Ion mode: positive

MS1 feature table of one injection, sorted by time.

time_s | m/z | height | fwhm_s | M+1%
821 | 417.248 | 7.1e0 | 4 | -
822 | 182.966 | 3.2e1 | 7 | -
822 | 443.324 | 1.1e1 | 3 | -
822 | 114.013 | 1.1e1 | 8 | -
822 | 144.983 | 1.4e1 | 4 | -
822 | 112.965 | 6.1e0 | 5 | -
823 | 103.961 | 5.1e0 | 8 | -
823 | 456.813 | 2.0e0 | 4 | -
824 | 313.912 | 9.1e0 | 5 | -
824 | 155.968 | 3.0e0 | 5 | -
824 | 149.465 | 3.0e0 | 3 | -
824 | 113.017 | 3.6e1 | 42 | -
824 | 223.988 | 2.8e1 | 4 | -
824 | 140.955 | 1.2e1 | 4 | -
824 | 137.967 | 1.0e1 | 6 | -
824 | 795.540 | 9.1e0 | 11 | -
824 | 114.513 | 2.0e0 | 5 | -
825 | 112.517 | 3.5e1 | 5 | -
825 | 539.189 | 1.4e1 | 5 | -
825 | 241.886 | 3.3e1 | 6 | -
825 | 117.960 | 1.3e1 | 10 | -
825 | 100.957 | 8.1e0 | 7 | -
825 | 127.965 | 4.2e0 | 4 | -
826 | 241.891 | 2.8e1 | 9 | -
826 | 101.072 | 1.7e1 | 12 | -
826 | 158.965 | 2.9e1 | 12 | -
826 | 165.985 | 2.0e1 | 11 | -
826 | 142.993 | 1.8e1 | 13 | -
827 | 126.969 | 8.1e0 | 4 | -
828 | 100.013 | 2.3e1 | 16 | -
828 | 408.378 | 9.1e0 | 5 | -
828 | 101.509 | 1.0e1 | 6 | -
828 | 244.897 | 6.1e0 | 5 | -
828 | 295.878 | 4.1e0 | 3 | -
829 | 182.195 | 5.1e0 | 3 | -
829 | 102.033 | 4.8e0 | 6 | -
829 | 108.963 | 4.1e0 | 2 | -
830 | 138.974 | 1.2e1 | 4 | -
830 | 125.965 | 7.1e0 | 4 | -
830 | 319.283 | 3.0e0 | 4 | -
830 | 181.972 | 3.0e0 | 2 | -
830 | 112.520 | 3.4e1 | 10 | -
830 | 100.956 | 5.4e0 | 5 | -
830 | 108.021 | 4.1e0 | 5 | -
831 | 188.968 | 5.1e0 | 3 | -
831 | 510.492 | 3.0e0 | 3 | -
832 | 113.963 | 2.1e1 | 5 | -
832 | 114.015 | 8.1e0 | 3 | -
832 | 110.521 | 7.1e0 | 5 | -
832 | 153.980 | 6.1e0 | 4 | -
833 | 115.968 | 2.6e1 | 13 | -
833 | 154.966 | 1.6e1 | 7 | -
834 | 223.993 | 2.9e1 | 12 | -
834 | 124.958 | 7.1e0 | 4 | -
834 | 131.528 | 6.2e0 | 5 | -
834 | 408.369 | 6.1e0 | 3 | -
834 | 167.996 | 4.1e0 | 4 | -
834 | 122.098 | 2.0e0 | 6 | -
835 | 101.008 | 1.2e1 | 3 | -
835 | 634.601 | 4.1e0 | 3 | -
835 | 111.873 | 3.0e0 | 4 | -
835 | 137.974 | 1.3e1 | 5 | -
835 | 112.975 | 5.9e0 | 5 | -
836 | 578.205 | 2.0e0 | 4 | -
836 | 100.012 | 1.7e1 | 10 | -
836 | 154.970 | 1.4e1 | 3 | -
836 | 101.971 | 6.1e0 | 3 | -
837 | 295.895 | 8.1e0 | 7 | -
837 | 105.959 | 3.0e0 | 7 | -
837 | 284.916 | 2.3e1 | 9 | -
837 | 141.957 | 2.1e1 | 7 | -
837 | 118.969 | 2.0e0 | 4 | -
838 | 751.544 | 6.1e0 | 2 | -
838 | 167.986 | 5.1e0 | 4 | -
838 | 223.989 | 3.0e1 | 4 | -
838 | 510.487 | 9.1e0 | 5 | -
838 | 663.470 | 8.1e0 | 8 | -
838 | 313.914 | 6.1e0 | 4 | -
839 | 149.025 | 1.0e1 | 3 | -
839 | 185.995 | 9.1e0 | 5 | -
839 | 273.167 | 4.1e0 | 3 | -
839 | 795.556 | 9.1e0 | 7 | -
839 | 338.350 | 6.1e0 | 4 | -
840 | 165.990 | 1.9e1 | 8 | -
840 | 101.506 | 8.1e0 | 7 | -
840 | 399.301 | 6.5e0 | 6 | -
841 | 156.990 | 1.1e1 | 7 | -
841 | 145.957 | 2.7e1 | 9 | -
841 | 245.887 | 2.1e1 | 4 | -
841 | 117.967 | 1.2e1 | 5 | -
841 | 377.319 | 4.1e0 | 5 | -
842 | 102.506 | 3.0e0 | 4 | -
842 | 145.960 | 2.8e1 | 7 | -
842 | 113.968 | 1.6e1 | 20 | -
842 | 137.965 | 1.5e1 | 4 | -
842 | 110.915 | 3.0e0 | 5 | -
842 | 112.643 | 2.0e0 | 5 | -
843 | 352.322 | 1.2e1 | 3 | -
843 | 111.124 | 4.1e0 | 5 | -
843 | 215.897 | 3.5e0 | 7 | -
